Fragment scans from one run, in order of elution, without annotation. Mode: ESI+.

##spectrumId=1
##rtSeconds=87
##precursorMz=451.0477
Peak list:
119.0880, 148
155.0803, 133
169.0313, 87
182.9448, 106
186.9177, 97
265.0732, 165
272.9896, 165
281.0728, 123
365.0970, 90
451.0501, 999
END

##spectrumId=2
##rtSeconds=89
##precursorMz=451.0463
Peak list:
88.0378, 103
95.0611, 119
120.9467, 91
162.0631, 119
171.9608, 151
210.9634, 86
235.0402, 108
246.1488, 108
421.0417, 121
451.0467, 999
END

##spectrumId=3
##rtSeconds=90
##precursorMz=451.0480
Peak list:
128.0282, 64
131.0187, 83
155.0141, 82
174.9746, 76
174.9880, 114
250.9788, 66
258.9938, 82
366.1134, 63
391.0222, 85
451.0469, 999
END

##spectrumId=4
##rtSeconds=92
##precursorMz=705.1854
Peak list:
97.0271, 61
267.0545, 48
365.0983, 45
379.0532, 58
380.0787, 52
419.8567, 40
543.1353, 147
545.1412, 73
551.9401, 40
705.1851, 999
END

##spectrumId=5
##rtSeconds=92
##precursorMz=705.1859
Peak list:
275.0678, 59
335.0933, 46
381.0771, 54
501.0246, 53
543.1310, 193
544.1176, 66
544.1423, 64
546.1349, 64
559.8495, 50
705.1868, 999
END

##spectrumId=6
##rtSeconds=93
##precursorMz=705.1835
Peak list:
72.0821, 71
127.0399, 75
129.0573, 70
240.0488, 90
247.0491, 88
533.5874, 70
543.1344, 176
544.1245, 150
662.6053, 70
705.1897, 999
END

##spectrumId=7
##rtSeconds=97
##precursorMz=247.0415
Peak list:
94.0354, 93
98.9844, 110
108.0462, 119
133.0280, 99
135.0208, 93
138.0904, 108
140.0349, 106
153.0019, 104
215.0353, 102
247.0437, 999
END

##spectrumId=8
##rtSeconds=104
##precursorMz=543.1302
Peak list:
174.9691, 37
187.9384, 40
306.0015, 44
337.1184, 40
380.9846, 52
381.0720, 40
432.0140, 43
473.1244, 46
523.0259, 52
543.1307, 999
END

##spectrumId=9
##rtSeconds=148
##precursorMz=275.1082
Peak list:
45.0334, 110
86.0980, 113
86.9531, 65
116.0571, 110
117.9361, 101
127.0393, 97
164.0675, 63
198.9652, 81
201.0991, 54
275.1080, 999
END

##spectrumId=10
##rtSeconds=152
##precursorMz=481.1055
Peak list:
84.0417, 167
122.0276, 439
130.0480, 194
181.0651, 201
185.0364, 230
188.0381, 235
231.0413, 350
233.0551, 152
352.0618, 999
481.1046, 424
END

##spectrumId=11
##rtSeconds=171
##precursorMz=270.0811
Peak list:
45.0326, 84
51.0435, 53
59.0467, 58
87.0442, 163
131.0317, 108
132.0379, 66
161.0436, 356
189.0411, 83
217.0333, 999
218.0398, 56
END

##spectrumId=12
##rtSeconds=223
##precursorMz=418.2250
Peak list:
45.0340, 271
85.0296, 176
89.0599, 320
113.9098, 104
115.0434, 92
133.0900, 94
195.1257, 104
239.1494, 999
283.0586, 99
331.0826, 99
END

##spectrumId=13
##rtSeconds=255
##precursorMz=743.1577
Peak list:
139.0386, 999
140.0424, 220
163.0368, 166
283.0591, 243
284.0641, 121
287.0543, 288
299.0539, 239
301.0726, 166
421.0907, 226
743.1624, 230
END

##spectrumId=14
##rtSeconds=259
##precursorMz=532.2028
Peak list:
85.0261, 144
97.0286, 97
189.0529, 80
191.0700, 999
192.0724, 160
215.0703, 87
257.0790, 140
317.1022, 148
353.1226, 144
354.1205, 90
END

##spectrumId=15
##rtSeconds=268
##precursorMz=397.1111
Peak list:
85.0274, 102
123.0471, 41
169.9655, 73
185.0412, 44
189.0550, 999
190.0616, 73
217.0499, 624
218.0562, 67
235.0581, 366
236.0643, 132
END

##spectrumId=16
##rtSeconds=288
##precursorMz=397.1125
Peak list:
68.9972, 57
69.0326, 72
83.0475, 50
151.0385, 87
153.0298, 40
190.0622, 136
191.0680, 139
217.0535, 68
235.0606, 999
236.0627, 82
END

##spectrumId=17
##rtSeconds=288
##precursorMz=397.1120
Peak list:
151.0394, 159
161.0580, 41
190.0615, 142
193.0513, 46
217.0491, 79
235.0598, 999
236.0636, 166
END

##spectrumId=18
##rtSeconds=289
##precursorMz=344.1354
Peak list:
85.0289, 99
119.0499, 221
137.0599, 85
144.0623, 97
145.0512, 163
147.0440, 999
148.0460, 103
165.0551, 237
241.0695, 118
285.0766, 78
END

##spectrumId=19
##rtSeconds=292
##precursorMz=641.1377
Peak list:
85.0259, 175
113.0229, 62
152.9872, 52
303.0499, 999
304.0525, 244
345.0605, 57
465.1018, 285
466.1170, 92
479.0774, 54
641.1298, 87
END

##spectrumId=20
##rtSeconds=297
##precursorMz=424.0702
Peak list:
127.0402, 160
149.0047, 109
153.0188, 999
194.0269, 218
240.0343, 346
261.0208, 114
272.0628, 218
317.0112, 351
406.0586, 214
424.0712, 151
END

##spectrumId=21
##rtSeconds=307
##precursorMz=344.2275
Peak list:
45.0329, 828
46.0368, 132
73.0270, 80
89.0602, 999
107.0494, 88
133.0865, 670
135.1004, 82
177.1109, 384
195.1195, 86
327.1979, 199
END

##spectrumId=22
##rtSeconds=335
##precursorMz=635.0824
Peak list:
123.0444, 207
299.0012, 152
301.9920, 168
343.9972, 999
345.0023, 868
346.0018, 178
363.0100, 280
482.0258, 289
497.0533, 343
500.0327, 370
END

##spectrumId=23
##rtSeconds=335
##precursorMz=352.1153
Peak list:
57.0324, 120
85.0289, 152
99.0415, 130
121.0303, 213
147.0430, 199
161.0587, 122
189.0515, 522
190.0618, 999
191.0696, 479
191.0889, 128
END

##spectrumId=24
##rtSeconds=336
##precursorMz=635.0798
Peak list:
123.0426, 206
315.9999, 201
317.0106, 217
330.9919, 223
343.9994, 850
345.0034, 999
363.0105, 293
482.0253, 182
483.0378, 429
497.0572, 326
END

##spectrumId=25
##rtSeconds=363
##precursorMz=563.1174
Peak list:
123.0430, 260
187.0389, 258
189.0541, 248
241.0508, 295
259.0608, 989
260.0638, 228
271.0596, 548
393.0956, 999
411.1064, 277
563.1147, 211
END

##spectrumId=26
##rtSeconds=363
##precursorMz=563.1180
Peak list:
123.0419, 401
163.0387, 375
207.0267, 149
241.0519, 146
259.0607, 999
271.0615, 425
272.0602, 180
393.0970, 783
394.0965, 267
563.1111, 187
END

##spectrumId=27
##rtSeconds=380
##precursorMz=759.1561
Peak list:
272.9926, 119
287.0015, 153
302.9940, 610
329.0116, 122
341.0096, 383
407.0411, 999
408.0437, 241
435.0549, 240
597.1041, 261
598.1055, 180
END

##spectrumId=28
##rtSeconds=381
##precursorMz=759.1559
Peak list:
272.9975, 133
302.9960, 797
305.0149, 191
331.0245, 164
341.0120, 442
407.0428, 999
408.0482, 129
435.0529, 250
597.1094, 391
598.1083, 229
END

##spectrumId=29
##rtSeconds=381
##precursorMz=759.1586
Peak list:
260.9820, 262
263.0035, 261
302.9934, 690
303.9951, 208
341.0115, 415
407.0427, 999
408.0459, 451
435.0504, 304
597.0992, 165
598.1080, 280
END

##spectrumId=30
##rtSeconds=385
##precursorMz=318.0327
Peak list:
133.0657, 219
135.0454, 408
161.0589, 247
187.0376, 328
200.0422, 197
203.0693, 897
215.0722, 266
227.0696, 416
228.0726, 211
271.0247, 999
END

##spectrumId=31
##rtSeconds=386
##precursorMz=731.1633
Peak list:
123.0428, 766
127.0376, 450
153.0176, 999
247.0593, 448
271.0565, 580
273.0762, 270
287.0533, 350
289.0704, 409
409.0953, 328
731.1661, 282
END

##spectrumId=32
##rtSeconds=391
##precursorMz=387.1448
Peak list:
94.0407, 254
122.0375, 116
135.0445, 116
137.0592, 999
138.0668, 170
167.0690, 370
179.0724, 133
181.0521, 100
357.1301, 338
387.1423, 468
END

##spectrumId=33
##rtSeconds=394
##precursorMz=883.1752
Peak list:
123.0443, 163
151.0378, 354
153.0178, 999
154.0216, 151
259.0604, 174
271.0603, 582
287.0527, 171
393.0969, 170
409.0921, 255
563.1177, 121
END

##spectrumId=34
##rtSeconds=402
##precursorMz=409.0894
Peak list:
123.0420, 217
197.0639, 161
215.0370, 177
237.0522, 293
255.0683, 140
259.0554, 213
265.0457, 127
283.0608, 999
284.0567, 187
287.0578, 131
END

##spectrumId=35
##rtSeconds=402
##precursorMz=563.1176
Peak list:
123.0462, 339
163.0371, 266
189.0551, 464
241.0476, 179
259.0600, 999
260.0598, 337
271.0579, 565
393.0938, 630
394.0961, 263
563.1188, 206
END

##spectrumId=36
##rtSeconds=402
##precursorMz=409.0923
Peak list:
123.0421, 213
139.0393, 221
163.0385, 195
175.0369, 185
184.2238, 175
187.0360, 156
265.0467, 203
283.0614, 999
287.0569, 173
299.0553, 238
END

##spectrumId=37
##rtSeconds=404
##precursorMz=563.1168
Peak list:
123.0435, 150
124.0485, 131
147.0397, 175
163.0363, 330
217.0516, 264
259.0586, 999
271.0565, 710
393.0976, 679
394.1018, 143
563.1207, 291
END

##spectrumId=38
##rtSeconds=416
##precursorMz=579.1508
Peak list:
123.0443, 999
127.0393, 775
139.0392, 619
153.0188, 497
163.0393, 341
247.0599, 395
271.0590, 423
287.0516, 438
409.0880, 560
410.0955, 326
END

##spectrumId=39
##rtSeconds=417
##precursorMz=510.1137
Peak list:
123.0420, 317
127.0417, 237
153.0186, 999
154.0229, 132
175.0387, 246
247.0611, 144
273.0630, 112
274.0601, 114
336.1086, 116
340.0714, 132
END

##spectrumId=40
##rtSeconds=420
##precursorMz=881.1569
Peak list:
153.0175, 999
154.0234, 94
247.0608, 102
271.0597, 319
272.0631, 115
287.0544, 92
331.0427, 63
393.0924, 61
409.0878, 61
441.0775, 100
END

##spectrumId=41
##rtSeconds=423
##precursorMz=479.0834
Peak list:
71.0142, 72
113.0211, 116
124.0565, 73
137.0232, 69
153.0210, 80
154.0231, 87
159.0238, 101
303.0513, 999
303.1430, 77
304.0490, 165
END

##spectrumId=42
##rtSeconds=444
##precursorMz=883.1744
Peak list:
123.0440, 195
153.0186, 999
154.0201, 65
247.0616, 86
271.0604, 420
287.0522, 107
331.0470, 91
409.0896, 82
441.0813, 258
442.0817, 72
END

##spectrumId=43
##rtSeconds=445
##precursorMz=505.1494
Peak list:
145.0305, 88
178.0548, 66
190.0576, 64
204.0600, 83
299.1160, 64
343.0957, 999
343.2036, 101
344.0990, 401
345.1108, 69
452.9955, 59
END

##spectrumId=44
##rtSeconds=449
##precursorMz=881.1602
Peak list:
153.0183, 999
154.0226, 68
247.0601, 141
271.0617, 359
287.0540, 68
331.0452, 68
391.0827, 59
409.0890, 59
441.0820, 159
542.1219, 83
END

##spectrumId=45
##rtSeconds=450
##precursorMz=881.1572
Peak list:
123.0448, 61
153.0184, 999
154.0213, 128
247.0582, 134
271.0583, 250
393.1000, 66
409.0984, 69
421.0926, 78
441.0827, 169
541.1073, 75
END

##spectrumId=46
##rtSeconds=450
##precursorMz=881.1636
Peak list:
123.0438, 155
139.0376, 71
153.0181, 999
247.0590, 118
271.0594, 370
272.0603, 91
415.0818, 102
421.0930, 82
441.0826, 158
442.0769, 74
END

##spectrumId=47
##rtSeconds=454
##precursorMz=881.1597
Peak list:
123.0427, 132
153.0168, 999
154.0218, 216
247.0585, 140
271.0592, 548
287.0531, 84
289.0679, 82
295.0656, 94
331.0448, 82
442.0824, 101
END

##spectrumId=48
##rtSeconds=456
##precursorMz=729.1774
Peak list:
123.0447, 520
127.0388, 787
151.0398, 430
153.0171, 999
163.0365, 534
247.0613, 457
271.0608, 500
273.0756, 320
287.0567, 432
409.0930, 440
END

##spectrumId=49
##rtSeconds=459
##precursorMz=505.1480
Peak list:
85.0158, 52
109.0999, 61
193.1567, 52
211.1715, 73
215.0718, 64
267.0637, 46
315.0996, 131
343.0967, 999
343.1451, 84
344.0983, 183
END

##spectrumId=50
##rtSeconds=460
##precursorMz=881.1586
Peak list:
151.0402, 84
153.0185, 999
163.0375, 116
179.0360, 109
247.0619, 142
271.0581, 267
272.0659, 100
441.0792, 221
442.0854, 97
541.1119, 153
END

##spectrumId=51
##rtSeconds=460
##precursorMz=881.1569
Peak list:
123.0443, 135
139.0382, 76
153.0185, 999
154.0210, 108
163.0389, 118
247.0607, 180
271.0604, 340
331.0450, 70
433.0987, 82
441.0815, 230
END

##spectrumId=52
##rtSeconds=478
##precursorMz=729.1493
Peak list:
123.0444, 542
127.0380, 444
139.0390, 324
153.0189, 999
163.0367, 259
247.0591, 494
271.0612, 299
287.0545, 283
289.0698, 397
729.1548, 241
END

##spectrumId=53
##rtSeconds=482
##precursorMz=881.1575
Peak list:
123.0434, 90
153.0181, 999
247.0602, 104
271.0602, 596
272.0605, 92
275.0558, 70
283.0610, 104
287.0569, 173
415.0809, 87
441.0805, 169
END

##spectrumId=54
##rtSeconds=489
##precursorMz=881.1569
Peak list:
123.0438, 78
151.0386, 76
153.0182, 999
247.0558, 148
259.0583, 69
271.0599, 344
272.0621, 114
291.0458, 71
295.0657, 68
409.0958, 75
END

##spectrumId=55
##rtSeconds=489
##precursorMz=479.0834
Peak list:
73.0277, 71
85.0291, 108
159.0257, 107
229.0506, 73
302.0403, 143
303.0492, 999
304.0532, 176
305.0522, 80
317.0631, 284
318.0668, 107
END

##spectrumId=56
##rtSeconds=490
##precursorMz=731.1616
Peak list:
123.0450, 393
127.0379, 630
135.0445, 182
139.0372, 229
153.0197, 999
154.0238, 190
163.0396, 290
248.0669, 295
271.0595, 335
287.0531, 224
END

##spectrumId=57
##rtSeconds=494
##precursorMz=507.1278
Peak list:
185.0882, 72
216.1016, 72
245.0591, 76
251.0923, 66
317.0837, 326
318.0928, 80
345.0749, 999
346.0807, 240
347.0845, 82
507.1314, 124
END

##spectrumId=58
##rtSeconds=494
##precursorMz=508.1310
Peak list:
240.0918, 84
245.0426, 86
302.0326, 120
317.0826, 466
318.0866, 247
343.0962, 74
345.0744, 999
346.0835, 588
385.9873, 84
437.0746, 133
END

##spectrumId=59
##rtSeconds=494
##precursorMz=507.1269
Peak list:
127.0379, 62
133.1026, 76
144.0906, 67
281.1205, 57
317.0800, 322
345.0746, 999
346.1180, 57
347.0862, 99
428.0965, 54
507.1305, 120
END

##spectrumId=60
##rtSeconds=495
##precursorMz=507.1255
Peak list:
181.0484, 44
235.0439, 48
279.9976, 47
317.0818, 430
318.0842, 103
345.0760, 999
346.0766, 172
347.0779, 78
END

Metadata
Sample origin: Nepenthes x ventrata
Acquired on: Bruker Daltonics maXis series
Preparation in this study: Tissue powder extracted with MeOH:ammonium acetate buffer (polar) or MTBE:MeOH:water (lipid); UPLC-ESI-qTOF (Bruker maXis), positive mode, data-dependent MS/MS; polar extracts injected concentrated and 1:10 diluted.
Study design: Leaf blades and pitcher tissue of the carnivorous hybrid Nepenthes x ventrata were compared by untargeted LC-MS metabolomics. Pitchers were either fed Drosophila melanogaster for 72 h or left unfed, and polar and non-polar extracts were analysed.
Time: 72 h
Extract: polar (methanol buffer)
Method: concentrated injection, positive mode
Treatment: untreated (no prey)
Material: leaf blade
Title: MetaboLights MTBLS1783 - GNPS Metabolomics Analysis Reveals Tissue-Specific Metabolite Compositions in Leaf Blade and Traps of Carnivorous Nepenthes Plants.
